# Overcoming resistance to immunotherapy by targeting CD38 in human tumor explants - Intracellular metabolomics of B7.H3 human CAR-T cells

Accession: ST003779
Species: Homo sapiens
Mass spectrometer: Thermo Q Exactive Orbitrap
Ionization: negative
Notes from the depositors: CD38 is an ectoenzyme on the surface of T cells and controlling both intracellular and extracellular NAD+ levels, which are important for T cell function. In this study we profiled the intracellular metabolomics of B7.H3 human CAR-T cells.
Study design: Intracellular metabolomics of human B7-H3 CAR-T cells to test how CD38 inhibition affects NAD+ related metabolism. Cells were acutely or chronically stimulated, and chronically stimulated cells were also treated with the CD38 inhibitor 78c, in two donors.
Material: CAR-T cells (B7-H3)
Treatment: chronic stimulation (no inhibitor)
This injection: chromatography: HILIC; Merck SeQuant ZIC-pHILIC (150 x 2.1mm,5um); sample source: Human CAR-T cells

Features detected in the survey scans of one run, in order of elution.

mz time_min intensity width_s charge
198.040 10.74 3.3e5 12 -
372.038 10.74 2.8e5 11 -
450.947 10.74 2.7e5 28 1
364.985 10.74 2.3e5 12 -
212.056 10.74 1.6e5 14 -
110.024 10.75 5.3e5 21 -
442.961 10.75 2.8e5 13 -
114.019 10.75 2.7e5 48 -
240.051 10.75 2.4e5 14 -
197.957 10.75 1.9e5 103 -
390.048 10.75 1.8e5 11 -
382.062 10.75 1.8e5 11 -
346.041 10.75 1.8e5 7 -
168.030 10.75 1.6e5 18 -
226.035 10.77 1.3e6 8 1
170.009 10.77 7.4e5 9 -
126.019 10.77 6.6e5 12 -
194.006 10.77 6.0e5 11 -
362.035 10.77 3.9e5 9 -
182.045 10.77 2.6e5 11 -
222.040 10.77 2.5e5 15 -
282.025 10.77 2.5e5 11 -
367.039 10.77 2.5e5 20 -
144.030 10.77 2.4e5 11 -
300.035 10.77 2.2e5 17 -
371.986 10.77 2.0e5 12 -
194.045 10.77 1.9e5 19 -
233.999 10.77 1.6e5 8 -
353.976 10.77 1.5e5 9 -
245.125 10.77 1.5e5 8 -
127.003 10.79 1.3e6 11 -
259.022 10.79 6.9e5 20 -
178.051 10.79 6.7e5 15 -
160.025 10.79 4.5e5 14 -
113.024 10.79 4.0e5 35 -
238.035 10.79 3.3e5 11 -
221.030 10.79 2.9e5 20 -
132.030 10.79 2.0e5 12 -
136.040 10.79 1.7e5 40 -
140.035 10.79 1.5e5 19 -
377.016 10.81 1.4e6 14 1
395.027 10.81 1.1e6 14 1
206.030 10.81 7.3e5 13 -
376.020 10.81 3.2e5 13 -
261.024 10.81 2.8e5 23 -
203.019 10.81 2.1e5 13 -
288.996 10.81 2.0e5 17 -
330.952 10.81 1.5e5 16 -
142.014 10.83 6.9e5 14 -
236.041 10.83 6.9e5 12 -
170.045 10.83 6.5e5 14 -
369.031 10.83 4.5e5 13 -
205.035 10.83 3.3e5 14 -
394.031 10.83 2.9e5 13 -
204.015 10.83 2.6e5 12 -
198.985 10.83 1.7e5 12 -
303.035 10.83 1.6e5 28 -
131.035 10.83 1.4e5 20 -
333.027 10.85 3.2e5 10 -
361.018 10.85 1.7e5 12 -
387.041 10.85 1.7e5 13 -
201.037 10.87 6.0e5 10 -
168.990 10.87 4.9e5 9 -
316.937 10.87 2.2e5 13 -
215.019 10.87 1.9e5 26 -
216.928 10.87 1.9e5 13 -
105.023 10.87 1.5e5 10 -
351.037 10.89 4.9e5 10 -
299.014 10.89 4.3e5 13 -
359.119 10.89 3.8e5 10 -
187.024 10.89 3.6e5 17 -
319.011 10.89 3.6e5 7 -
293.068 10.89 2.5e5 8 -
194.946 10.89 2.2e5 13 -
356.062 10.89 1.9e5 13 -
241.030 10.89 1.9e5 12 -
215.032 10.89 1.8e5 10 -
461.043 10.89 1.6e5 9 -
537.084 10.89 1.6e5 12 -
475.056 10.89 1.5e5 8 -
236.987 10.91 1.4e6 10 -
161.045 10.91 1.3e6 12 1
358.955 10.91 1.2e6 15 1
364.056 10.91 1.2e6 8 -
283.029 10.91 1.2e6 13 -
291.083 10.91 1.1e6 13 1
314.965 10.91 1.0e6 9 -
321.063 10.91 9.9e5 8 -
280.977 10.91 9.0e5 16 -
361.007 10.91 8.5e5 12 1
78.959 10.91 7.2e5 21 -
379.068 10.91 5.5e5 12 -
397.079 10.91 4.9e5 10 -
523.068 10.91 4.8e5 9 1
277.032 10.91 4.7e5 10 -
531.053 10.91 4.3e5 9 -
235.991 10.91 4.1e5 9 -
436.932 10.91 3.6e5 12 -
125.024 10.91 3.6e5 17 -
357.958 10.91 3.4e5 14 -
205.052 10.91 3.2e5 12 -
443.033 10.91 3.1e5 8 -
234.913 10.91 3.1e5 13 -
282.033 10.91 3.0e5 10 -
285.018 10.91 2.8e5 10 -
338.092 10.91 2.8e5 21 -
409.098 10.91 2.5e5 27 -
313.968 10.91 2.5e5 9 -
360.943 10.91 2.2e5 9 -
242.054 10.91 2.2e5 12 -
221.012 10.91 2.2e5 13 -
169.014 10.91 2.1e5 19 -
320.067 10.91 2.0e5 6 -
282.993 10.91 2.0e5 16 -
392.942 10.91 1.8e5 8 -
318.046 10.91 1.7e5 26 -
295.054 10.91 1.6e5 14 -
154.014 10.91 1.6e5 27 -
241.046 10.91 1.6e5 14 -
271.056 10.91 1.6e5 15 -
174.946 10.93 9.5e5 17 -
323.061 10.93 6.7e5 16 1
213.051 10.93 6.5e5 10 -
367.105 10.93 4.8e5 9 -
407.083 10.93 4.8e5 19 -
427.035 10.93 4.3e5 10 -
257.041 10.93 4.1e5 12 -
527.008 10.93 3.5e5 10 1
252.924 10.93 3.2e5 16 -
151.051 10.93 3.2e5 12 -
505.012 10.93 2.8e5 12 -
549.937 10.93 2.8e5 16 -
121.040 10.93 2.5e5 14 -
392.903 10.93 2.5e5 16 -
360.010 10.93 2.4e5 13 -
279.981 10.93 2.3e5 15 -
312.463 10.93 1.9e5 9 -
231.014 10.93 1.9e5 13 -
708.022 10.93 1.9e5 9 1
169.061 10.93 1.8e5 10 -
319.078 10.93 1.8e5 13 -
274.056 10.93 1.7e5 13 -
353.507 10.93 1.7e5 9 -
123.056 10.93 1.7e5 16 -
139.051 10.93 1.6e5 12 -
176.936 10.93 1.6e5 14 -
479.067 10.93 1.5e5 21 -
371.538 10.93 1.5e5 9 -
142.998 10.95 1.1e6 12 -
170.993 10.95 9.4e5 13 -
140.983 10.95 7.7e5 10 -
461.057 10.95 5.5e5 12 1
264.473 10.95 5.3e5 10 -
124.988 10.95 4.3e5 12 -
293.051 10.95 3.5e5 21 -
194.905 10.95 2.6e5 19 -
195.029 10.95 2.4e5 12 -
625.948 10.95 2.2e5 16 -
208.993 10.95 2.2e5 17 -
449.030 10.95 2.2e5 9 -
254.913 10.95 1.9e5 13 -
279.035 10.95 1.8e5 22 -
297.025 10.95 1.7e5 17 -
565.955 10.95 1.7e5 10 -
179.047 10.95 1.4e5 10 -
516.972 10.97 3.7e5 10 2
141.019 10.97 3.4e5 23 -
259.045 10.97 3.1e5 15 -
243.014 10.97 2.9e5 16 -
625.936 10.97 2.4e5 14 -
431.046 10.97 2.3e5 14 -
261.061 10.97 2.3e5 15 -
316.078 10.97 2.1e5 12 -
170.997 10.97 1.9e5 24 -
609.963 10.97 1.6e5 14 -
317.062 10.97 1.6e5 23 -
280.075 10.97 1.5e5 12 -
286.970 10.97 1.4e5 13 -
445.053 10.99 1.0e6 12 1
288.949 10.99 4.3e5 17 -
545.967 10.99 4.2e5 16 1
278.951 10.99 3.5e5 12 -
213.040 10.99 3.2e5 12 -
549.952 10.99 2.2e5 7 -
543.943 10.99 1.8e5 14 -
647.917 10.99 1.7e5 8 -
421.062 10.99 1.7e5 14 -
583.965 10.99 1.6e5 12 -
185.009 11.01 1.3e6 12 1
257.030 11.01 7.3e5 12 -
558.911 11.01 3.7e5 14 -
289.032 11.01 3.2e5 10 -
233.030 11.01 2.9e5 26 -
380.063 11.01 2.5e5 22 -
229.035 11.01 2.4e5 28 -
210.972 11.01 2.1e5 22 -
281.051 11.01 2.1e5 17 -
427.026 11.01 2.0e5 27 -
513.973 11.01 1.6e5 12 -
198.004 11.01 1.6e5 17 -
